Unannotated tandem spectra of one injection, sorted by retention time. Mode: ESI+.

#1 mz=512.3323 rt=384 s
509.323: 100%,
509.823: 84%

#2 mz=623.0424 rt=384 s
331.957: 7%,
351.957: 6%,
393.972: 12%,
413.977: 9%,
415.972: 14%,
455.985: 12%,
457.984: 5%,
475.995: 15%,
477.989: 36%,
540.006: 100%,
541.010: 9%,
558.016: 30%

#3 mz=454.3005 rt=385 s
81.071: 5%,
84.959: 4%,
85.102: 4%,
95.085: 3%,
98.986: 6%,
109.101: 4%,
123.113: 5%,
155.009: 5%,
282.279: 14%,
283.281: 12%,
313.273: 100%,
314.278: 29%,
315.281: 4%,
338.039: 4%,
351.395: 3%

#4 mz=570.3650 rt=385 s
86.098: 4%,
104.107: 33%,
105.110: 4%,
125.000: 6%,
184.073: 100%,
185.076: 9%,
258.111: 3%,
552.346: 8%

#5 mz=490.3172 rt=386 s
104.109: 61%,
376.060: 44%,
429.189: 46%,
487.255: 48%,
487.289: 52%,
487.813: 51%,
488.270: 100%

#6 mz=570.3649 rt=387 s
86.096: 8%,
104.107: 48%,
105.110: 2%,
125.000: 8%,
184.073: 100%,
185.076: 5%,
534.288: 2%,
552.344: 4%,
570.357: 13%

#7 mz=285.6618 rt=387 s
86.095: 9%,
95.085: 8%,
104.108: 69%,
112.972: 8%,
112.991: 52%,
118.923: 9%,
125.001: 19%,
131.001: 9%,
135.922: 8%,
136.931: 13%,
154.940: 15%,
158.040: 11%,
162.948: 28%,
167.046: 7%,
180.958: 11%,
184.073: 100%,
192.957: 43%,
205.021: 7%,
210.970: 23%,
228.980: 13%,
240.095: 8%,
268.158: 8%

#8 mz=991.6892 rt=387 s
104.107: 7%,
184.073: 3%,
478.329: 3%,
496.340: 100%,
497.344: 28%,
498.347: 4%,
518.320: 3%,
599.436: 3%,
991.675: 44%

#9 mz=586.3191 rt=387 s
60.056: 3%,
86.097: 4%,
104.107: 42%,
105.110: 7%,
146.982: 13%,
262.075: 4%,
279.246: 4%,
313.271: 6%,
437.199: 8%,
440.186: 6%,
459.249: 100%,
460.250: 32%,
461.246: 3%,
478.331: 3%,
482.735: 4%,
499.167: 3%,
518.321: 38%,
519.325: 17%,
558.033: 7%

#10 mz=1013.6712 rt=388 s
104.107: 21%,
459.249: 8%,
510.357: 3%,
518.323: 100%,
519.326: 26%,
520.331: 4%,
1010.647: 3%,
1011.148: 3%,
1013.657: 47%

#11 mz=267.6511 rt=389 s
86.096: 27%,
104.107: 72%,
112.991: 64%,
118.920: 20%,
124.999: 32%,
131.001: 17%,
135.923: 6%,
136.930: 30%,
139.032: 5%,
154.941: 16%,
162.946: 43%,
163.013: 6%,
166.061: 6%,
180.956: 26%,
184.073: 100%,
185.077: 6%,
192.957: 23%,
198.968: 14%,
210.967: 14%,
228.980: 10%,
236.983: 7%,
240.030: 7%

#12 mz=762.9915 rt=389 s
104.107: 71%,
105.110: 4%,
184.074: 6%,
459.248: 7%,
460.248: 4%,
478.319: 2%,
496.342: 10%,
497.347: 3%,
510.358: 3%,
515.311: 15%,
515.815: 8%,
516.319: 6%,
516.822: 2%,
518.264: 2%,
518.322: 100%,
519.321: 23%,
520.331: 6%,
760.627: 3%,
762.981: 40%

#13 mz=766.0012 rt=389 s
104.107: 38%,
105.112: 2%,
459.248: 5%,
460.256: 3%,
478.330: 2%,
496.340: 8%,
497.342: 4%,
515.312: 14%,
515.815: 11%,
516.820: 2%,
518.322: 100%,
519.325: 36%,
520.325: 7%,
762.979: 36%,
763.480: 34%,
763.984: 17%,
764.482: 5%

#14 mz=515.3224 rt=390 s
86.096: 6%,
104.107: 55%,
105.109: 2%,
146.982: 9%,
313.272: 8%,
459.250: 100%,
460.255: 11%,
478.257: 3%,
478.330: 7%,
479.334: 2%,
485.775: 6%,
486.282: 3%

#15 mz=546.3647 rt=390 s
86.096: 8%,
104.107: 31%,
125.000: 6%,
166.065: 2%,
184.073: 100%,
185.076: 6%,
258.110: 3%,
363.293: 2%,
528.345: 4%

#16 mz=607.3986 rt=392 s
104.106: 67%,
133.084: 100%,
256.111: 66%,
369.690: 69%,
604.882: 66%

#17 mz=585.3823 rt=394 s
104.107: 82%,
133.086: 100%,
464.833: 72%,
518.324: 85%,
583.383: 81%

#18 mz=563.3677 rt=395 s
104.107: 100%,
488.714: 60%,
560.345: 55%,
561.351: 57%

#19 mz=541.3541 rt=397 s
89.061: 3%,
104.107: 40%,
105.109: 2%,
146.982: 6%,
184.071: 3%,
240.099: 2%,
339.301: 4%,
367.224: 4%,
372.181: 3%,
485.263: 100%,
486.272: 15%,
504.293: 2%,
504.355: 5%,
532.325: 2%,
538.342: 3%

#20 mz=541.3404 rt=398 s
86.096: 4%,
104.107: 48%,
105.110: 5%,
146.981: 3%,
339.289: 5%,
485.265: 100%,
486.268: 16%,
487.269: 2%,
504.340: 3%,
511.788: 6%,
512.291: 2%,
512.792: 2%,
541.340: 27%

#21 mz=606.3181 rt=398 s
86.096: 5%,
90.977: 7%,
104.107: 100%,
105.107: 5%,
162.947: 5%,
198.967: 6%,
339.219: 6%,
339.286: 6%,
441.203: 6%,
445.205: 12%,
457.198: 17%,
464.221: 6%,
485.263: 12%,
486.264: 6%,
487.278: 5%,
501.225: 16%,
504.274: 32%,
505.274: 10%,
508.751: 6%,
544.339: 11%,
560.298: 15%,
561.308: 10%

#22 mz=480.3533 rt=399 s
86.096: 35%,
95.084: 5%,
98.985: 6%,
104.107: 100%,
124.999: 52%,
149.015: 5%,
166.062: 27%,
181.024: 31%,
182.031: 7%,
184.073: 69%,
185.076: 6%,
194.999: 8%,
240.100: 22%,
241.102: 9%,
339.289: 17%,
478.287: 7%

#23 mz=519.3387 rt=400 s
104.107: 49%,
184.073: 100%,
339.290: 4%,
504.343: 14%,
505.347: 2%,
519.333: 15%

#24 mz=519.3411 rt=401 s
86.097: 5%,
89.059: 2%,
104.107: 39%,
105.111: 5%,
184.073: 100%,
185.080: 4%,
258.112: 4%,
339.283: 3%,
459.247: 9%,
504.342: 12%,
505.358: 2%

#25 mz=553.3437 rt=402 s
89.062: 72%,
104.104: 71%,
184.074: 72%,
297.166: 97%,
365.232: 64%,
467.264: 100%

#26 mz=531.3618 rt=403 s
80.952: 6%,
97.101: 31%,
107.088: 10%,
125.096: 34%,
126.100: 6%,
143.105: 11%,
153.088: 7%,
171.101: 77%,
172.104: 6%,
189.112: 39%,
221.150: 10%,
239.093: 7%,
239.162: 20%,
257.173: 100%,
325.239: 7%,
343.250: 20%,
409.256: 7%,
427.269: 32%,
428.264: 9%,
473.261: 26%,
513.341: 39%,
514.346: 10%

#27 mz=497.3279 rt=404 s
104.109: 40%,
184.074: 100%,
302.209: 8%,
408.044: 8%,
478.324: 20%,
494.306: 9%

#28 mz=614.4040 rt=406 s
89.060: 79%,
131.106: 64%,
147.102: 100%,
369.209: 57%,
611.889: 94%

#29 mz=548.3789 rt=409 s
86.099: 6%,
88.060: 4%,
104.107: 29%,
105.111: 3%,
125.000: 5%,
184.073: 100%,
185.073: 15%,
227.021: 3%,
308.845: 3%,
317.138: 3%,
365.302: 6%,
385.198: 3%,
487.271: 3%,
530.363: 6%,
548.371: 16%

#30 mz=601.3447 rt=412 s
155.010: 8%,
341.304: 100%,
342.306: 24%,
343.313: 6%,
410.425: 5%,
570.365: 5%

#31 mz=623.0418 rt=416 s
125.992: 5%,
331.956: 9%,
351.955: 5%,
353.956: 6%,
393.969: 9%,
413.978: 12%,
415.971: 10%,
455.986: 11%,
475.997: 12%,
477.990: 46%,
478.983: 4%,
540.004: 92%,
541.004: 11%,
558.017: 33%,
623.033: 100%

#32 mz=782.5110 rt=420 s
158.089: 5%,
184.072: 100%,
722.542: 9%,
782.505: 9%

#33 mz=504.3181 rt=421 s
120.966: 17%,
144.980: 11%,
195.002: 12%,
277.152: 6%,
338.205: 6%,
341.303: 16%,
342.299: 8%,
345.228: 9%,
355.215: 8%,
381.289: 6%,
443.252: 20%,
461.266: 100%,
462.270: 34%,
463.265: 7%,
504.325: 36%

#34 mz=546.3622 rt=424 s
86.096: 8%,
104.107: 49%,
105.109: 4%,
146.982: 20%,
341.305: 19%,
342.306: 4%,
443.259: 3%,
487.280: 100%,
488.284: 27%,
489.283: 6%,
506.359: 3%,
546.355: 9%

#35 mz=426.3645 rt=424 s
85.028: 100%,
86.096: 7%,
111.114: 8%,
125.002: 5%,
135.118: 14%,
144.104: 21%,
184.072: 7%,
198.967: 6%,
310.152: 5%,
345.207: 24%,
363.233: 7%,
426.359: 29%

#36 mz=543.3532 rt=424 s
86.097: 5%,
104.107: 72%,
146.981: 4%,
341.306: 5%,
487.280: 100%,
488.283: 19%,
506.361: 5%,
513.808: 7%,
514.311: 5%

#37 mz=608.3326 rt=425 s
86.097: 7%,
89.061: 5%,
104.107: 100%,
105.108: 10%,
296.059: 8%,
319.157: 5%,
447.229: 6%,
459.224: 16%,
465.233: 8%,
477.228: 9%,
478.232: 7%,
487.282: 34%,
488.285: 23%,
489.294: 8%,
503.243: 9%,
506.293: 28%,
507.291: 9%,
510.766: 22%,
546.344: 15%,
547.356: 14%,
562.326: 19%,
608.327: 26%

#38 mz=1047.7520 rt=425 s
104.107: 11%,
184.073: 3%,
524.292: 2%,
524.371: 100%,
525.374: 24%,
526.380: 4%,
546.350: 3%,
547.352: 2%,
627.467: 4%,
628.478: 2%,
1047.740: 43%

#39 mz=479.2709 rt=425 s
104.112: 67%,
123.042: 86%,
184.070: 100%,
477.280: 73%

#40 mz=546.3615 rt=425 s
86.096: 9%,
104.107: 58%,
105.111: 4%,
146.982: 23%,
184.073: 3%,
240.098: 2%,
341.305: 23%,
342.310: 7%,
443.254: 3%,
487.280: 100%,
488.284: 28%,
489.287: 6%,
506.358: 3%

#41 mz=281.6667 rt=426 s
72.081: 5%,
86.097: 16%,
104.107: 34%,
112.991: 41%,
125.000: 18%,
131.000: 9%,
135.924: 5%,
136.932: 16%,
154.943: 8%,
162.946: 20%,
166.064: 6%,
172.950: 4%,
180.958: 14%,
184.073: 100%,
185.076: 5%,
192.959: 15%,
198.968: 10%,
208.006: 4%,
210.968: 19%,
224.101: 6%,
228.977: 5%,
240.029: 5%

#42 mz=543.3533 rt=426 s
86.097: 6%,
104.107: 62%,
146.982: 3%,
341.303: 6%,
342.311: 2%,
487.280: 100%,
488.285: 15%,
506.363: 5%,
513.806: 6%,
514.312: 5%

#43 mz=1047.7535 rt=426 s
104.107: 19%,
475.789: 2%,
524.371: 100%,
525.374: 29%,
526.381: 5%,
546.359: 10%,
547.352: 3%,
627.470: 2%,
628.484: 4%

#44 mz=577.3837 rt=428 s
67.008: 78%,
372.901: 100%,
417.883: 74%

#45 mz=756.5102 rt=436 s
184.073: 100%,
226.947: 4%,
613.828: 4%,
669.013: 4%

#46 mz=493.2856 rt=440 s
80.945: 4%,
135.121: 3%,
184.071: 4%,
311.126: 3%,
393.263: 3%,
493.279: 100%

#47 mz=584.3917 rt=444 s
82.948: 19%,
89.060: 41%,
101.093: 16%,
103.073: 25%,
117.090: 15%,
159.132: 18%,
177.113: 19%,
236.925: 17%,
262.918: 15%,
292.890: 15%,
302.887: 14%,
354.881: 17%,
370.881: 15%,
382.854: 15%,
554.940: 18%,
558.017: 100%,
559.021: 16%,
581.318: 16%,
581.368: 21%,
582.331: 16%,
582.377: 15%,
582.705: 59%

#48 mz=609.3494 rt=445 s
155.108: 3%,
200.953: 3%,
277.002: 3%,
587.029: 3%,
606.398: 14%,
606.897: 8%,
607.395: 5%,
609.342: 100%

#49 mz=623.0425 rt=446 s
184.075: 7%,
289.947: 5%,
331.952: 4%,
333.950: 5%,
351.958: 8%,
371.967: 4%,
373.966: 4%,
393.972: 14%,
395.962: 4%,
413.976: 12%,
415.971: 13%,
455.990: 16%,
457.989: 6%,
475.994: 16%,
477.988: 42%,
540.006: 100%,
541.008: 10%,
558.016: 35%

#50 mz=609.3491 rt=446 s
224.978: 3%,
606.394: 7%,
606.883: 4%,
607.399: 3%,
609.340: 100%

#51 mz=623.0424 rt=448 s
125.992: 6%,
184.073: 13%,
269.938: 5%,
289.947: 5%,
331.953: 13%,
351.959: 7%,
353.960: 5%,
354.940: 4%,
393.970: 18%,
413.976: 16%,
415.971: 18%,
455.989: 17%,
457.982: 11%,
475.997: 20%,
477.990: 39%,
478.994: 5%,
540.007: 100%,
541.009: 10%,
558.013: 33%

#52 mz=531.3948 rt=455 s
80.948: 76%,
333.221: 76%,
337.190: 100%

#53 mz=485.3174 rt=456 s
81.072: 29%,
97.101: 30%,
109.063: 33%,
125.095: 60%,
171.100: 93%,
211.128: 44%,
221.158: 37%,
239.164: 40%,
257.174: 100%,
311.305: 36%,
337.204: 39%

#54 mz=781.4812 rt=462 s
133.083: 4%,
184.073: 100%,
520.928: 4%,
561.135: 4%,
722.542: 5%,
778.504: 5%

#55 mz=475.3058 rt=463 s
227.056: 5%,
251.047: 100%,
252.049: 15%,
307.112: 97%,
308.110: 23%,
363.174: 51%,
364.179: 8%

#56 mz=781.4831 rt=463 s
86.095: 3%,
184.073: 100%,
185.077: 4%,
598.558: 3%,
722.551: 4%,
723.555: 2%

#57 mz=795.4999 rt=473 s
181.082: 4%,
184.073: 100%,
336.924: 4%,
521.315: 4%

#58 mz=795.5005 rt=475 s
146.979: 4%,
177.112: 6%,
184.073: 100%,
185.077: 7%,
186.076: 4%,
353.270: 5%,
793.512: 5%

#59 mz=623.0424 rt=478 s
331.954: 9%,
351.961: 11%,
353.956: 6%,
393.968: 14%,
413.976: 9%,
415.970: 17%,
455.988: 15%,
457.984: 8%,
475.994: 20%,
477.986: 41%,
479.002: 6%,
540.007: 100%,
541.012: 13%,
558.018: 37%

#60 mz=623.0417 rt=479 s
269.934: 5%,
287.949: 6%,
290.932: 4%,
329.953: 6%,
331.954: 13%,
352.944: 4%,
353.958: 7%,
373.962: 5%,
393.970: 14%,
395.964: 4%,
413.975: 11%,
415.973: 14%,
455.989: 18%,
457.983: 5%,
475.997: 18%,
477.988: 38%,
478.992: 6%,
540.005: 100%,
541.008: 13%,
558.019: 36%,
559.025: 5%,
623.033: 97%

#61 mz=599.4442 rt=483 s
200.950: 7%,
233.124: 5%,
271.152: 5%,
319.194: 67%,
320.196: 25%,
323.182: 5%,
325.216: 7%,
337.205: 100%,
338.211: 18%,
339.208: 7%,
355.213: 8%,
525.193: 5%,
596.385: 5%

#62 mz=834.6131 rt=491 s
86.095: 45%,
146.982: 70%,
184.074: 100%,
185.076: 14%,
629.553: 17%,
650.583: 10%,
651.530: 87%,
652.532: 53%,
652.618: 17%,
653.542: 34%,
774.571: 32%,
775.523: 78%,
776.522: 35%,
776.598: 65%,
777.530: 21%,
777.592: 45%,
778.603: 21%,
779.601: 9%,
832.583: 19%

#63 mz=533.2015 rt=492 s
133.065: 3%,
143.084: 4%,
161.096: 55%,
164.016: 5%,
175.111: 19%,
176.125: 3%,
231.174: 100%,
232.179: 13%,
361.238: 3%,
382.186: 38%,
383.191: 16%

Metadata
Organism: Homo sapiens
MS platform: maXis
Material: blood serum
Clinical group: inflammatory bowel disease
Data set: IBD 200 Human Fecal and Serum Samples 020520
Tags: human, fecal, IBD
